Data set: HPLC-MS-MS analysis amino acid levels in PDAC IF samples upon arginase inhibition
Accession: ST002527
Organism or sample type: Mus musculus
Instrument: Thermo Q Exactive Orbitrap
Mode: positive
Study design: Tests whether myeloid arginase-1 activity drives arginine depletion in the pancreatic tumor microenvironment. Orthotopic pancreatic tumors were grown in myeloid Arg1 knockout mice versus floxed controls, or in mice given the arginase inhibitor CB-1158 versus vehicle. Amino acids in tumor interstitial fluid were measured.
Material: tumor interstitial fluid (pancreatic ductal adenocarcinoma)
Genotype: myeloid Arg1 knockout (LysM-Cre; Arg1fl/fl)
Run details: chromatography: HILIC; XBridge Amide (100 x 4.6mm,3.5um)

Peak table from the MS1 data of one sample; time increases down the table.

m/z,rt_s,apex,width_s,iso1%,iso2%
367.335,199,8.6e4,14,-,-
446.399,199,8.2e4,9,-,-
445.367,199,6.0e4,8,-,-
448.387,199,5.2e4,11,-,-
444.298,200,1.1e5,11,-,-
490.344,200,8.4e4,10,-,-
371.101,200,8.4e4,9,-,-
371.315,200,8.0e4,10,-,-
444.403,200,7.2e4,13,-,-
411.180,200,4.8e4,6,-,-
369.351,201,4.2e5,15,34,-
462.146,201,2.1e5,15,37,20
480.157,201,1.7e5,7,-,-
488.325,201,1.4e5,10,-,-
385.346,201,1.4e5,8,-,-
389.305,201,8.1e4,13,33,-
463.130,201,7.1e4,7,-,-
445.635,201,6.6e4,6,-,-
464.312,201,6.1e4,8,-,-
457.284,201,5.8e4,8,-,-
372.242,201,5.0e4,7,-,-
440.409,201,5.0e4,6,-,-
363.289,201,4.2e4,12,-,-
337.274,203,3.4e5,16,-,-
416.267,203,2.8e5,17,19,-
444.379,203,2.4e5,14,37,-
227.164,203,2.0e5,10,-,-
339.327,203,1.2e5,6,-,-
336.310,203,9.6e4,7,-,-
421.284,203,8.3e4,10,-,-
257.230,203,7.4e4,7,-,-
429.289,203,5.5e4,7,-,-
209.153,204,1.0e6,11,14,-
198.185,204,5.9e5,12,-,-
173.132,204,5.0e5,10,12,-
191.143,204,4.3e5,11,-,-
209.177,204,3.8e5,11,-,-
460.293,204,3.4e5,15,-,-
272.222,204,3.3e5,12,-,-
437.206,204,2.6e5,6,-,-
181.158,204,2.4e5,10,-,-
383.330,204,2.0e5,19,-,-
383.399,204,1.7e5,8,-,-
245.174,204,1.6e5,11,-,-
303.304,204,1.6e5,10,-,-
338.381,204,1.5e5,7,-,-
163.075,204,1.2e5,25,-,-
149.132,204,1.2e5,11,-,-
128.107,204,1.0e5,10,-,-
131.085,204,9.9e4,7,-,-
431.335,204,7.5e4,8,-,-
142.123,204,6.5e4,11,-,-
460.362,204,5.8e4,7,-,-
424.282,206,7.5e5,10,30,-
457.303,206,6.8e5,16,-,-
376.296,206,6.7e5,10,26,-
396.394,206,6.5e5,14,28,-
381.314,206,4.1e5,15,-,-
208.169,206,3.3e5,11,-,-
382.368,206,3.0e5,10,-,-
352.356,206,1.7e5,14,-,-
360.180,206,1.6e5,10,-,-
389.095,206,1.5e5,12,-,-
238.216,206,1.3e5,15,-,-
343.154,206,1.2e5,11,-,-
373.120,206,1.1e5,12,-,-
282.279,206,1.1e5,12,-,-
170.154,206,1.1e5,8,-,-
452.336,206,1.0e5,11,-,-
123.117,206,9.8e4,10,-,-
420.404,206,9.6e4,8,-,-
387.136,206,9.3e4,7,-,-
84.835,206,8.6e4,10,-,-
321.315,207,9.3e5,11,28,-
122.081,207,8.9e5,21,-,-
212.201,207,5.7e5,10,-,-
380.351,207,5.2e5,10,18,-
163.148,207,4.4e5,11,-,-
364.357,207,3.8e5,11,-,-
409.280,207,3.5e5,12,36,-
310.310,207,3.4e5,11,-,-
84.584,207,3.3e5,11,-,-
408.307,207,3.3e5,14,26,-
395.363,207,2.9e5,10,-,-
413.195,207,2.8e5,11,-,-
467.312,207,1.8e5,7,-,-
411.346,207,1.7e5,12,-,-
365.360,207,1.6e5,8,-,-
416.373,207,1.6e5,12,-,-
485.288,207,1.6e5,10,-,-
240.232,207,1.4e5,11,-,-
262.201,207,1.3e5,24,-,-
351.336,207,1.3e5,5,-,-
466.409,207,1.2e5,5,-,-
338.565,207,1.2e5,10,-,-
379.296,207,1.1e5,7,-,-
184.169,207,1.1e5,7,-,-
317.283,207,1.0e5,8,-,-
356.352,208,1.0e6,16,29,-
446.383,208,1.0e6,14,25,-
412.389,208,9.0e5,16,31,-
422.311,208,7.1e5,10,-,-
401.326,208,5.1e5,8,-,-
319.299,208,4.8e5,10,25,-
335.294,208,4.1e5,11,-,-
353.351,208,3.6e5,11,-,-
399.321,208,3.5e5,8,-,-
81.988,208,3.0e5,19,-,-
263.128,208,3.0e5,19,-,-
478.373,208,2.8e5,12,-,-
369.182,208,2.7e5,12,-,-
392.253,208,2.6e5,11,-,-
243.101,208,2.4e5,12,-,-
430.209,208,2.1e5,12,-,-
380.337,208,2.0e5,24,-,-
450.307,208,2.0e5,12,-,-
332.295,208,1.9e5,8,-,-
407.137,208,1.7e5,12,-,-
330.146,208,1.6e5,5,-,-
254.248,208,1.5e5,12,-,-
340.321,208,1.5e5,7,-,-
460.231,208,1.3e5,11,-,-
391.164,208,1.2e5,11,-,-
388.261,208,1.1e5,8,-,-
355.320,208,1.1e5,8,-,-
433.330,208,1.0e5,7,-,-
229.180,208,9.8e4,10,-,-
71.085,208,9.0e4,10,-,-
422.236,208,9.0e4,15,-,-
135.117,208,8.7e4,10,-,-
415.234,210,9.5e5,10,-,-
348.289,210,6.1e5,10,28,-
326.305,210,5.8e5,11,-,-
253.252,210,4.8e5,8,-,-
383.315,210,4.5e5,11,-,-
340.084,210,4.3e5,11,-,-
439.281,210,3.6e5,12,26,-
346.331,210,3.5e5,22,-,-
324.289,210,3.4e5,10,-,-
388.341,210,2.9e5,14,-,-
328.321,210,2.6e5,12,-,-
313.273,210,2.6e5,15,-,-
443.240,210,2.4e5,17,-,-
267.268,210,2.4e5,14,-,-
429.226,210,2.0e5,11,-,-
427.234,210,1.9e5,18,-,-
415.314,210,1.8e5,11,-,-
263.237,210,1.8e5,7,-,-
98.320,210,1.7e5,8,-,-
357.111,210,1.7e5,15,-,-
429.357,210,1.5e5,11,-,-
268.263,210,1.4e5,11,-,-
413.300,210,1.4e5,12,-,-
133.101,210,8.6e4,10,-,-
106.086,210,7.7e4,10,-,-
299.148,211,1.0e6,11,-,-
406.271,211,6.0e5,12,32,-
165.076,211,3.0e5,11,-,-
107.085,211,2.7e5,10,-,-
117.070,211,2.5e5,11,-,-
404.255,211,2.2e5,12,-,-
388.282,211,2.0e5,8,-,-
458.306,211,1.9e5,14,-,-
127.039,211,1.8e5,14,-,-
132.081,211,1.8e5,12,-,-
129.054,211,1.7e5,14,-,-
384.347,211,1.6e5,12,-,-
97.579,211,1.5e5,10,-,-
298.274,211,1.5e5,17,-,-
115.054,211,1.3e5,15,-,-
387.329,211,1.2e5,23,-,-
474.414,212,9.2e5,11,27,-
408.287,212,5.3e5,17,21,24
103.801,212,4.5e5,11,-,-
438.378,212,3.4e5,11,-,-
421.232,212,3.4e5,18,-,-
198.052,212,2.9e5,22,-,-
67.042,212,2.7e5,31,-,-
424.363,212,2.7e5,10,-,-
406.388,212,2.4e5,10,-,-
428.384,212,2.4e5,18,-,-
394.352,212,2.4e5,10,-,-
464.430,212,2.3e5,14,-,-
176.107,212,2.1e5,11,-,-
448.363,212,1.9e5,18,-,-
332.149,212,1.9e5,12,-,-
172.115,212,1.9e5,15,-,-
396.331,212,1.8e5,11,-,-
277.107,212,1.8e5,8,-,-
432.567,212,1.8e5,11,-,-
414.907,212,1.4e5,8,-,-
496.420,212,1.4e5,12,-,-
397.293,214,9.1e5,11,24,-
339.289,214,7.4e5,12,20,-
133.064,214,6.8e5,17,-,-
400.378,214,6.1e5,10,34,-
108.058,214,5.2e5,11,-,-
384.309,214,4.6e5,11,-,-
118.065,214,4.5e5,14,-,-
265.252,214,4.4e5,11,-,-
426.368,214,4.2e5,10,24,-
384.772,214,4.2e5,10,-,-
489.317,214,4.0e5,8,-,-
119.082,214,3.9e5,10,-,-
482.404,214,3.9e5,11,-,-
113.290,214,3.6e5,11,-,-
468.389,214,3.5e5,11,-,-
410.302,214,2.9e5,10,-,-
460.399,214,2.4e5,7,-,-
431.904,214,2.1e5,7,-,-
459.307,214,1.9e5,11,-,-
445.292,214,1.8e5,12,-,-
440.357,214,1.8e5,7,-,-
443.333,214,1.8e5,10,-,-
149.096,214,1.7e5,15,-,-
296.258,214,1.7e5,10,-,-
429.318,214,1.5e5,8,-,-
308.294,214,1.5e5,12,-,-
336.310,214,1.4e5,8,-,-
108.309,214,1.4e5,5,-,-
409.256,214,1.4e5,13,-,-
461.286,214,1.3e5,10,-,-
422.384,214,1.3e5,18,-,-
105.898,214,1.1e5,8,-,-
322.274,214,1.1e5,19,-,-
366.335,214,9.4e4,8,-,-
413.267,215,8.5e5,10,25,-
441.354,215,7.7e5,11,24,-
267.122,215,6.9e5,10,19,-
327.253,215,6.7e5,11,27,-
419.372,215,5.8e5,8,-,-
386.326,215,4.9e5,22,-,-
392.312,215,4.0e5,15,-,-
353.268,215,3.2e5,11,-,-
484.383,215,2.3e5,7,-,-
382.295,215,2.2e5,10,-,-
147.065,215,1.5e5,14,-,-
281.102,215,1.4e5,13,-,-
308.279,215,1.4e5,10,-,-
91.054,215,1.2e5,11,-,-
134.096,215,1.0e5,10,-,-
443.276,216,8.0e5,10,24,-
383.219,216,7.8e5,12,28,-
315.110,216,6.3e5,14,-,-
367.245,216,6.0e5,10,22,-
427.302,216,5.8e5,11,22,-
254.211,216,5.8e5,11,-,-
257.057,216,4.8e5,10,-,-
295.013,216,4.5e5,11,-,-
121.065,216,4.2e5,10,-,-
432.367,216,3.9e5,11,-,-
439.338,216,3.6e5,11,-,-
405.320,216,3.1e5,10,-,-
455.313,216,3.1e5,11,-,-
453.124,216,2.9e5,11,-,-
446.217,216,2.5e5,12,-,-
279.039,216,2.4e5,12,-,-
417.357,216,2.2e5,8,-,-
308.222,216,2.1e5,8,-,-
279.123,216,2.0e5,17,-,-
105.070,216,1.9e5,7,-,-
369.169,216,1.9e5,4,-,-
298.083,216,1.6e5,8,-,-
437.321,216,1.6e5,18,-,-
348.274,216,1.5e5,11,-,-
96.922,216,1.4e5,11,-,-
453.296,216,1.2e5,4,-,-
268.227,218,3.0e5,14,-,-
225.196,218,2.5e5,8,-,-
320.065,218,2.0e5,13,-,-
411.286,218,1.7e5,18,-,-
239.128,218,1.6e5,11,-,-
112.896,218,1.6e5,19,-,-
426.323,218,1.6e5,10,-,-
485.193,218,1.2e5,11,-,-
343.188,219,4.6e5,11,-,-
242.211,219,4.2e5,14,-,-
175.148,219,1.8e5,22,-,-
441.329,219,1.7e5,8,-,-
406.352,219,1.5e5,8,-,-
105.068,219,1.1e5,14,-,-
469.161,221,1.0e6,15,32,-
300.289,221,7.1e5,11,16,-
371.279,221,5.4e5,17,-,-
211.169,221,4.5e5,11,-,-
372.293,221,4.0e5,8,-,-
438.298,221,3.6e5,8,-,-
193.158,221,3.3e5,10,-,-
229.180,221,2.0e5,10,-,-
411.271,221,1.4e5,6,-,-
269.128,221,1.4e5,8,-,-
427.246,221,1.2e5,8,-,-
401.267,221,1.1e5,8,-,-
385.292,221,1.0e5,7,-,-
216.159,221,1.0e5,14,-,-
397.104,221,1.0e5,6,-,-
262.178,221,1.0e5,7,-,-
199.999,221,9.5e4,10,-,-
477.357,221,9.3e4,10,-,-
365.169,221,8.6e4,7,-,-
401.240,221,8.2e4,7,-,-
266.211,221,7.6e4,8,-,-
192.138,221,6.5e4,8,-,-
123.080,221,6.5e4,8,-,-
109.101,221,5.9e4,8,-,-
250.177,222,8.0e5,10,14,-
418.185,222,4.1e5,8,34,-
146.165,222,2.7e5,18,-,-
463.341,222,2.5e5,11,60,-
403.175,222,2.2e5,7,38,-
410.266,222,2.2e5,7,-,-
401.159,222,2.1e5,7,-,-
439.114,222,1.4e5,6,-,-
424.318,222,1.3e5,7,-,-
376.175,222,1.2e5,8,-,-
247.144,222,1.2e5,7,-,-
370.277,222,1.2e5,10,-,-
197.153,222,1.1e5,8,-,-
279.232,222,8.1e4,7,-,-
331.263,222,7.6e4,7,-,-
316.321,224,1.0e6,8,17,-
266.151,224,7.6e5,11,10,-
286.249,224,5.9e5,8,-,-
420.201,224,5.8e5,8,27,-
344.261,224,3.4e5,7,-,-
316.211,224,2.6e5,8,-,-
441.130,224,2.6e5,8,-,-
447.201,224,2.4e5,10,-,-
252.136,224,2.3e5,7,-,-
236.162,224,2.3e5,7,-,-
283.117,224,1.5e5,7,-,-
272.233,224,1.2e5,6,-,-
319.226,224,1.2e5,10,-,-
471.339,224,1.1e5,7,58,-
444.380,224,5.8e4,6,-,-
369.274,224,5.6e4,6,-,-
485.356,225,3.6e5,11,36,-
303.231,225,2.3e5,7,-,-
200.164,225,2.0e5,8,-,-
166.086,225,1.8e5,13,-,-
449.326,225,1.5e5,7,-,-
493.350,225,1.3e5,6,56,-
149.060,225,1.2e5,10,-,-
156.138,225,9.4e4,7,-,-
215.164,225,7.5e4,6,-,-
179.143,225,6.6e4,6,-,-
449.308,225,5.8e4,6,-,-
248.070,225,4.4e4,6,-,-
172.133,226,1.0e6,10,8,-
211.096,226,1.1e5,9,-,-
431.266,226,9.4e4,6,-,-
240.232,226,8.5e4,6,-,-
149.117,226,8.4e4,18,-,-
80.948,226,7.4e4,6,-,-
243.183,229,7.8e4,10,-,-
442.300,229,6.3e4,13,-,-
245.138,231,8.6e4,18,-,-
100.039,231,4.4e4,13,-,-
216.196,232,1.4e5,19,13,-
264.180,232,7.2e4,18,-,-
486.327,232,4.5e4,16,-,-
90.091,234,6.2e5,15,4,-
146.117,234,1.2e5,15,-,-
108.057,234,1.1e5,19,-,-
443.308,234,5.9e4,12,39,-
153.135,234,4.5e4,12,-,-
421.295,234,4.1e4,9,46,-
402.393,235,4.9e4,9,-,-
326.378,237,4.6e5,9,25,-
283.117,237,7.7e4,12,-,-
388.393,237,4.8e4,7,-,-
330.336,240,6.1e5,10,19,-
315.275,240,2.7e5,10,14,-
419.169,240,2.6e5,13,26,-
257.222,240,2.1e5,13,-,-
251.185,240,1.5e5,11,-,-
414.215,240,1.2e5,24,-,-
212.201,240,1.0e5,12,-,-
229.143,240,7.6e4,20,-,-
295.178,240,7.4e4,7,-,-
83.058,240,6.8e4,9,-,-
494.404,240,6.0e4,9,-,-
395.276,240,5.7e4,6,-,-
458.419,240,5.6e4,6,-,-
431.347,240,5.4e4,6,-,-
384.259,240,4.9e4,9,-,-
449.214,240,4.7e4,6,-,-
473.264,241,1.0e6,7,27,-
298.346,241,8.9e5,7,19,-
453.166,241,6.7e5,8,26,-
316.320,241,5.0e5,8,20,-
313.321,241,4.1e5,7,20,-
466.174,241,2.7e5,8,-,-
445.234,241,2.4e5,34,29,-
368.424,241,2.4e5,7,-,-
436.196,241,1.7e5,13,-,-
263.200,241,1.6e5,8,-,-
411.250,241,1.3e5,8,-,-
422.347,241,1.2e5,8,-,-
437.193,241,1.0e5,7,-,-
